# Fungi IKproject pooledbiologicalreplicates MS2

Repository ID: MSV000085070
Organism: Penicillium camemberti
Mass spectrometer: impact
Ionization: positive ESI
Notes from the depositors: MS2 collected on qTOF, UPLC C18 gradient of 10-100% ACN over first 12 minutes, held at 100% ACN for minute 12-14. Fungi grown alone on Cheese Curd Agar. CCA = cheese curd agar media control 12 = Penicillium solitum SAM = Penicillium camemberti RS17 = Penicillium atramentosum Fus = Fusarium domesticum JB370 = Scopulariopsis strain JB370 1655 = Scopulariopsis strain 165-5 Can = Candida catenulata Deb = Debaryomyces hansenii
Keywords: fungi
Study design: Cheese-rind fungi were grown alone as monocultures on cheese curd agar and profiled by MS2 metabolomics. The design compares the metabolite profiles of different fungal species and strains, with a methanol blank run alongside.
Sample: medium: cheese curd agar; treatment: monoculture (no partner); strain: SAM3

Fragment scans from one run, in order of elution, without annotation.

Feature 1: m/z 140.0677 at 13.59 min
137.9983/4.7
128.9431/10.1
118.9424/5.4
116.9716/9.7
111.9473/5.4
101.9345/6.0
101.0101/4.2
100.9318/22.8
99.9342/3.9
98.9921/5.1
98.9763/14.6
97.9307/4.2
95.9751/4.7
84.9594/32.2
84.9389/4.4
83.9301/20.3
81.0337/3.8
80.0576/4.2
79.9876/3.8
78.9853/7.6
73.9444/4.6
73.9274/4.7
72.9365/48.9
71.9522/16.9
71.9293/29.4
70.9419/5.7
69.9360/5.3
68.9618/4.0
68.9426/16.2
67.9350/100.0
65.9391/4.7
59.9295/7.5
57.9361/11.7
56.9420/33.2
55.9344/40.6
54.9364/5.0

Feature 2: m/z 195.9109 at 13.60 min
194.1182/28.2
172.9543/13.6
165.9002/13.6
164.9838/15.3
158.9728/57.9
157.9735/24.0
156.9765/22.4
155.9739/87.5
154.9694/19.1
142.9535/62.1
141.9581/15.1
137.9613/18.8
135.9484/16.9
133.9612/14.6
132.9582/35.5
131.9601/15.5
129.9720/17.7
128.9514/87.3
126.9579/21.6
125.9654/15.1
117.9355/43.8
114.9846/100.0
114.9451/11.8
113.9855/22.6
113.9653/12.9
113.9408/25.2
112.9888/26.1
111.9864/45.9
102.9493/12.9
100.9681/11.5
98.9756/60.4
97.9700/36.7
84.9635/12.0
84.9391/11.3
72.9367/26.8
70.9580/36.2

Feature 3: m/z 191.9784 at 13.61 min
182.9044/26.0
178.9648/25.5
178.9188/48.5
167.9498/23.5
166.9590/25.0
164.9841/100.0
155.9507/24.0
150.9410/31.0
149.9412/23.5
149.0201/49.0
148.9908/33.5
148.9439/37.5
146.9754/33.5
137.9654/23.5
135.0441/46.0
134.9749/29.5
134.9372/36.0
133.9662/23.0
132.9031/42.5
132.0048/37.5
131.9626/23.0
131.0013/35.5
130.9612/44.5
128.9624/47.0
118.9444/59.5
116.9632/38.5
115.9557/34.0
113.9661/50.0
107.0498/27.5
100.9687/25.5
100.9319/48.0
84.9596/70.5
80.9927/32.5
78.9973/29.5
74.9324/23.5
72.9396/45.0

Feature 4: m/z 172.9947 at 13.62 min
162.9432/9.9
161.9485/56.6
151.9277/9.5
150.0140/11.3
149.9397/9.7
147.9698/31.5
142.9545/11.7
134.9433/13.1
133.9290/18.8
132.0039/32.9
131.9294/100.0
131.0025/12.5
130.9778/15.2
130.9680/15.8
129.9602/18.2
128.9991/11.7
128.9505/13.7
126.9691/9.7
118.9437/8.9
117.9587/9.5
116.9751/14.3
113.9890/11.9
113.9654/9.3
111.0075/8.1
102.9493/16.6
99.9480/8.5
98.9746/23.2
92.9011/18.4
90.9473/20.2
90.9041/69.9
89.9390/8.7
88.0126/8.3
84.9598/64.6
72.9372/64.6
71.9296/11.3
68.9827/14.5

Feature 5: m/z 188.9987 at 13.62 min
164.9877/29.6
163.9400/70.8
153.9553/12.1
149.9418/11.7
145.9301/85.3
144.9624/13.0
144.9196/17.9
141.9582/36.3
137.9637/13.2
135.9456/24.0
132.9537/15.3
132.0044/14.0
131.9317/11.2
128.9506/76.9
128.9389/92.0
118.9427/100.0
117.9358/78.2
116.9865/11.7
116.9637/25.0
114.9374/11.7
113.9630/33.7
107.9504/11.0
105.9348/77.8
102.9484/14.3
100.9678/13.2
100.9561/15.3
100.9331/51.4
97.9693/86.2
89.9392/16.9
84.9602/25.0
74.9525/38.7
73.9442/13.6
72.9378/39.5
71.9305/16.0
70.9585/11.0
55.9343/41.2

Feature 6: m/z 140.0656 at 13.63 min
129.9410/6.2
128.9528/7.1
128.9382/8.9
127.9310/6.2
126.9764/6.7
118.9407/10.4
116.9288/6.2
113.9717/5.6
110.0385/5.3
100.9428/7.6
100.0732/6.6
98.9756/24.2
97.9702/16.2
96.9954/5.1
84.9598/33.2
84.9299/6.6
83.9295/19.7
82.9436/9.5
80.9841/5.8
80.9445/7.1
74.9544/7.6
72.9374/53.7
71.9472/7.6
71.9298/37.9
71.0516/5.3
70.9566/5.6
70.9436/6.7
69.9444/6.4
68.9408/14.4
67.9351/100.0
61.9287/12.4
59.9305/14.8
57.9339/31.9
56.9422/40.8
55.9349/73.0
54.9378/6.0

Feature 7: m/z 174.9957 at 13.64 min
172.9873/19.4
156.9624/18.8
147.0099/13.4
141.9619/12.5
135.9449/16.0
135.9256/21.7
134.9393/18.5
133.9291/34.2
132.9733/17.4
131.9296/100.0
131.0004/44.7
128.9869/20.8
128.9512/36.7
128.9367/13.1
126.9671/12.5
118.9424/17.7
117.9358/47.3
116.9763/20.2
106.9920/16.5
104.0125/17.9
102.9498/20.5
101.9500/14.8
100.9650/12.2
98.9753/18.8
92.9029/18.2
91.0577/12.5
90.9485/14.0
90.9034/74.4
89.9410/33.9
88.0131/15.4
84.9595/33.9
80.9920/19.9
73.9452/17.9
72.9378/37.9
71.9291/14.0
55.9340/16.2

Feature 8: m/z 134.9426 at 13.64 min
134.9419/65.9
132.9596/26.3
132.0070/13.4
131.9327/15.2
131.0030/30.0
122.0788/13.8
119.0355/14.7
118.9220/26.3
118.8988/13.8
116.9338/30.0
116.1388/16.6
115.0063/27.2
113.9966/17.1
113.9649/38.3
111.9475/17.5
104.0084/24.0
102.9526/13.8
100.9429/31.8
99.9470/14.7
97.9695/27.7
97.0021/14.7
96.0348/21.2
92.9025/61.8
90.9039/18.9
86.0955/12.4
86.0090/20.7
82.9803/16.6
81.0672/19.4
79.9408/15.7
78.9845/100.0
72.9897/13.8
72.9372/57.1
71.9539/26.3
70.9574/27.7
62.9917/14.3
57.9373/15.2

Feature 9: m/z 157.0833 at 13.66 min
150.9698/3.9
142.9546/13.8
141.9555/5.4
132.9966/3.2
132.9572/8.8
131.9749/3.9
130.9778/3.6
128.9649/4.5
128.9503/27.3
126.9693/6.3
117.9347/19.8
116.9801/8.3
115.9781/3.7
115.9618/5.0
114.9859/12.5
114.9645/4.7
113.9867/13.0
113.9643/50.0
111.9848/3.4
106.9923/12.7
105.9342/4.0
100.9427/13.2
98.9760/21.6
97.9702/5.8
90.9488/5.3
89.9429/5.6
85.9455/3.4
84.9597/6.6
83.9301/8.0
74.9344/4.9
72.9868/11.6
72.9375/100.0
71.9292/10.6
70.9579/25.0
67.9353/4.2
55.9345/4.2

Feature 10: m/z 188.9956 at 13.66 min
168.9237/4.2
145.9285/6.0
133.9555/3.9
132.9563/6.8
129.9628/5.7
128.9512/14.7
128.9378/24.0
121.9689/4.4
120.9657/5.6
118.9426/31.5
118.9102/3.5
116.9311/7.2
116.0008/3.6
115.0683/4.0
113.9647/10.5
108.9386/3.6
107.9488/5.2
100.9326/43.0
97.9689/29.6
92.9021/8.2
90.9476/7.8
90.9046/12.5
89.9401/20.8
88.9335/3.9
86.9511/4.5
84.9594/20.7
83.9755/3.5
80.9934/4.5
74.9529/14.1
73.9413/3.5
72.9372/100.0
71.9293/22.4
59.9317/4.0
56.9637/6.4
56.9414/10.0
55.9342/34.4

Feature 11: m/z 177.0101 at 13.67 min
168.9227/29.2
160.9861/27.8
151.9367/34.7
149.9796/27.8
136.9914/43.1
135.9270/28.5
135.0800/27.8
133.9756/36.1
133.9272/83.3
132.9939/32.6
131.0266/27.8
131.0031/90.3
130.9658/34.7
125.9563/31.9
120.0400/27.1
117.9344/52.1
116.9765/73.6
113.9660/26.4
102.9480/31.9
100.9926/29.9
100.9695/36.1
100.9436/38.2
98.9790/56.9
97.9700/42.4
97.9524/25.0
96.9364/57.6
95.9724/84.7
94.9705/27.1
94.9423/28.5
94.8989/32.6
92.9024/45.8
84.9604/100.0
80.9933/34.7
72.9371/77.8
71.9309/50.7
70.9577/35.4

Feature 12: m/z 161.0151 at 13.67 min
146.9618/14.0
141.9745/9.6
141.0332/8.7
135.9462/40.8
134.0603/8.7
134.0301/9.9
131.9730/14.0
130.9811/9.6
128.9511/69.5
118.9436/19.7
117.9354/48.9
115.9801/11.7
115.9601/18.1
114.9833/49.1
113.9635/20.2
112.9956/9.4
107.9521/12.8
106.9932/14.9
102.9979/8.9
101.9504/23.6
100.9431/13.8
100.9323/13.5
97.9690/24.5
90.9483/20.2
89.9398/23.6
84.9588/17.7
78.9964/8.0
74.9513/22.3
73.9459/16.1
72.9376/100.0
71.9515/8.0
71.9286/18.3
70.9581/55.0
69.9429/13.1
56.9420/11.5
55.9349/57.8

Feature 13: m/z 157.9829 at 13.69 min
145.9394/9.1
142.9552/28.5
141.9693/10.3
132.9918/12.3
132.9586/40.5
131.9742/12.6
129.9707/7.2
128.9506/75.0
126.9692/10.8
125.0047/8.1
117.9360/38.1
116.9768/17.2
116.9252/7.2
115.9618/9.7
115.9417/10.2
114.9840/43.4
113.9644/58.0
112.9538/9.7
107.9500/10.2
106.9919/16.3
100.9452/8.1
98.9756/66.2
90.9468/15.4
89.9400/22.0
87.9442/10.3
84.9592/33.5
74.9326/9.1
73.9396/9.4
72.9877/18.1
72.9368/100.0
71.9293/35.7
70.9577/35.7
70.9414/18.1
63.0019/7.2
58.0674/7.2
55.9348/12.4

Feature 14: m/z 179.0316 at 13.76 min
159.9690/16.9
141.9587/34.9
140.9601/6.8
140.0026/5.9
139.9625/3.6
137.9648/6.5
131.9760/3.8
130.9987/9.3
128.9389/7.2
121.0254/4.0
120.9135/6.4
118.9437/8.5
117.9358/4.3
116.9643/4.1
114.9838/4.8
113.9630/15.9
112.9559/5.1
111.9487/3.5
102.9484/4.1
100.9337/6.7
98.9756/11.4
97.9691/100.0
97.9337/5.2
96.9718/4.7
96.9368/4.7
96.0382/3.5
95.9745/16.9
89.9391/5.4
88.9318/6.2
84.9602/8.4
84.9388/4.5
82.9824/3.2
74.9536/6.1
72.9375/26.6
56.9426/3.7
55.9322/4.6

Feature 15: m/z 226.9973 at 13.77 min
225.0310/16.2
224.1313/17.0
188.9879/31.1
186.9583/62.6
186.0177/17.0
185.9788/20.3
184.9856/18.7
184.9727/16.6
181.0562/18.3
166.9907/24.9
165.0554/28.2
165.0321/15.8
163.9425/46.1
163.0500/16.6
160.9522/58.9
159.9549/20.8
155.9753/15.8
149.0163/17.8
148.9430/26.6
145.9303/100.0
143.9604/16.6
142.9441/29.9
138.9854/17.4
137.9631/31.5
135.0033/16.2
131.9745/26.1
131.0044/16.6
128.9505/54.8
118.9415/45.7
115.9632/22.8
113.9877/26.6
113.9644/97.9
105.9332/40.3
101.0630/16.6
100.9322/21.2
97.9697/24.9

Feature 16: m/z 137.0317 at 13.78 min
134.9432/25.7
134.0993/15.1
132.9583/14.2
130.9506/17.0
126.9702/30.3
125.0361/14.7
117.9345/13.3
116.9870/15.1
116.9321/37.2
115.9644/31.6
113.9634/20.2
110.0597/18.3
107.9408/17.0
107.0644/11.9
105.9466/13.3
101.0629/14.2
100.9313/12.8
99.9366/27.1
98.9769/100.0
97.9353/14.2
96.9939/13.3
96.0780/30.7
95.9726/13.8
95.0228/17.4
87.0287/18.8
86.9751/12.4
85.9458/12.4
84.9368/23.9
81.9377/38.1
81.0726/11.9
78.9852/90.8
73.9388/13.8
71.9528/19.7
70.9562/14.2
67.9353/24.3
65.9398/28.9

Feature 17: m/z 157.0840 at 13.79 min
132.9582/3.2
113.9641/6.7
100.9449/8.4
98.9767/7.4
74.9346/3.1
73.9371/3.2
72.9870/3.5
72.9369/100.0
71.9511/5.3
71.9296/18.6
70.9591/9.6
70.9436/3.5
67.9349/6.1
55.9346/10.1

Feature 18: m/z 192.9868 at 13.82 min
178.9200/24.8
165.9924/16.5
165.9021/17.4
164.9828/35.5
162.9890/16.1
155.9754/49.2
154.9676/16.9
153.9604/29.3
151.9365/26.9
150.9431/29.3
149.0186/28.9
146.9734/45.0
145.0191/19.4
144.9574/36.8
136.0480/26.9
136.0341/16.1
135.0455/100.0
132.9879/16.1
132.9584/26.4
131.0014/34.3
130.9605/17.4
124.9570/17.8
117.9513/24.4
116.9911/16.5
116.9641/17.4
114.9483/22.3
110.1070/16.9
102.9715/16.5
102.9471/24.4
101.9509/29.3
100.9678/24.8
90.9028/24.0
84.9604/19.4
80.9925/21.9
78.9957/21.1
72.9369/19.0

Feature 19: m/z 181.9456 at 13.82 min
159.9693/13.3
141.9592/48.0
138.9453/3.9
131.9756/4.0
126.9663/5.1
118.9439/3.5
117.9786/3.1
116.9726/3.3
115.9661/3.0
114.9568/12.2
113.9646/20.5
112.9561/7.6
99.9478/3.6
98.9748/10.9
97.9695/100.0
96.9371/3.0
95.9735/6.5
88.9328/7.7
84.9604/20.4
72.9371/25.5
56.9426/3.8

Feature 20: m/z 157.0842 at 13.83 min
152.9615/10.3
142.9544/21.1
141.9618/5.1
135.9475/5.6
132.9580/19.3
131.9728/7.1
128.9516/24.2
126.9541/5.6
117.9371/8.4
116.9777/18.9
115.9629/11.7
114.9854/17.0
114.9461/7.1
113.9896/8.6
113.9642/44.8
113.9407/6.7
111.9859/6.6
106.9923/6.1
101.9631/4.9
99.9779/5.7
98.9758/52.2
98.0945/4.7
97.9707/8.9
90.9465/4.7
89.9415/6.1
84.9601/9.6
83.9304/14.4
80.9448/4.6
74.9367/4.6
72.9866/6.3
72.9370/100.0
71.9285/12.8
70.9576/18.0
70.9414/8.0
56.9409/5.0
55.9351/20.4

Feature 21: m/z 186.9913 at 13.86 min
164.9809/17.9
163.9419/18.5
148.9451/14.6
146.9739/17.1
145.9536/17.7
145.9297/36.2
145.0166/16.3
144.9225/23.9
143.9622/15.8
141.9579/20.0
140.9459/13.2
130.9582/13.4
128.9525/51.0
128.9371/49.8
127.9771/15.4
126.9668/27.4
118.9426/56.6
117.9590/14.6
117.9359/31.3
116.9719/32.7
116.9514/30.4
115.9630/27.0
114.9558/65.0
113.9852/13.4
113.9643/49.2
105.9353/57.6
100.9910/15.4
100.9321/73.9
98.9730/22.6
97.9691/58.4
90.9473/17.5
84.9601/100.0
74.9519/24.7
73.9457/13.0
72.9368/17.3
71.9285/27.0

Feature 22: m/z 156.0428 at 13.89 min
131.9852/4.1
125.9435/3.0
117.9479/3.8
115.9659/4.8
113.9647/4.5
109.0520/3.7
100.9430/10.5
98.9754/14.8
91.0532/4.0
89.9426/3.9
84.9596/10.7
84.9374/4.3
83.9297/6.1
80.9759/3.0
72.9372/100.0
71.9298/22.2
70.9604/5.8
67.9355/8.7
56.9638/5.2
55.9335/13.3

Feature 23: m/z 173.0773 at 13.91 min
173.0794/12.0
161.9486/24.7
155.9735/17.6
151.9438/9.1
149.9421/11.8
147.9686/69.9
135.9270/13.8
133.9770/10.9
132.9765/11.4
132.9295/12.7
132.0074/13.6
131.9293/73.9
131.0147/10.9
131.0019/13.4
130.9750/11.4
129.9590/25.8
128.9580/9.1
117.9340/15.8
116.9722/24.0
114.9466/10.2
113.9866/17.2
112.9579/13.1
98.9757/10.5
97.9690/11.6
90.9496/9.6
90.9040/49.9
88.9530/15.1
88.0139/11.8
85.9452/14.9
84.9599/100.0
73.9497/9.4
72.9376/53.9
71.9294/18.0
71.0522/9.6
56.9651/16.3
55.9351/10.5

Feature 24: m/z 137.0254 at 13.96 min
134.9423/7.1
127.9399/8.5
126.9641/7.1
126.9368/12.1
119.0388/12.1
117.9314/7.8
116.9307/24.9
103.0136/7.8
102.9435/6.0
98.9750/30.6
95.9758/11.4
92.0536/11.0
91.0536/5.0
90.9782/3.9
84.9392/8.9
81.9333/9.3
78.9846/100.0
78.0467/7.8
76.9340/3.6
74.9378/9.6
73.9400/5.7
72.9376/32.4
71.9514/12.1
70.9587/9.3
70.9392/10.7
69.9334/10.3
67.9357/32.0
65.0392/17.4
62.9828/6.8
59.9293/9.6
57.9334/29.9
56.9647/30.2
53.9369/3.9

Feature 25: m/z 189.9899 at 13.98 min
131.9302/23.9
130.9784/17.6
130.9601/23.9
128.9389/61.1
121.0266/18.0
118.9432/21.3
112.9908/15.1
109.9267/16.7
102.9818/15.1
101.9421/14.6
99.0016/20.5
97.9705/16.7
96.9400/19.3
90.9036/20.1
89.9395/37.2
88.9799/16.3
88.9534/36.4
88.9314/14.6
86.9942/21.8
84.9593/79.5
83.0475/17.6
80.9929/28.9
75.9492/14.6
74.9445/20.5
74.9311/15.5
73.9361/15.1
72.9531/14.6
72.9373/100.0
71.9283/20.9
71.0478/18.0
70.9572/20.5
60.9867/33.5
59.9308/17.2
56.9653/39.3
56.9429/48.5
55.9343/14.6

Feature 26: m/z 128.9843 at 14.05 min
126.9717/15.8
126.9389/10.7
120.9628/13.6
120.9500/18.6
118.9833/12.4
118.9690/15.3
110.0490/18.1
102.9811/13.0
100.9729/14.7
100.9433/19.8
93.9732/15.8
90.9766/43.5
90.9045/49.1
88.9679/12.4
88.0152/24.9
86.0595/13.0
85.9312/14.1
85.0498/24.3
84.9974/20.9
84.9605/100.0
84.9373/33.9
82.9807/19.2
81.0333/13.0
80.9948/17.5
78.9968/11.3
72.9372/68.4
71.9294/18.6
69.0678/14.7
68.0263/13.0
62.9812/18.1
59.9309/46.3
58.9608/12.4
57.9340/15.3
56.9642/16.9
56.9369/15.3
55.9336/13.6

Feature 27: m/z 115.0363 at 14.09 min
100.9438/10.7
83.9291/5.4
72.9369/100.0
71.9529/4.5
71.9292/15.9
70.9566/3.5
68.9617/6.6
56.9687/8.3
55.9339/15.3

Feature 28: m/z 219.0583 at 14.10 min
208.9720/17.4
158.9730/15.6
156.9680/23.5
142.9539/17.8
141.0254/23.5
135.0452/24.4
132.0127/17.0
128.9377/36.5
124.0107/23.0
118.9422/50.4
117.9350/20.4
117.0686/14.8
115.9855/22.2
115.9584/17.4
114.9856/100.0
114.9487/29.6
112.9962/14.3
110.9525/14.8
109.0070/15.6
108.9508/14.3
106.9588/15.6
101.9721/14.3
100.9920/14.3
100.9334/27.8
98.9756/20.9
89.9403/49.1
86.9732/16.5
86.9511/15.2
84.9589/27.0
74.9564/16.5
74.9285/16.1
72.9362/41.7
71.9295/41.3
70.9564/27.8
56.9647/37.8
55.9348/27.0
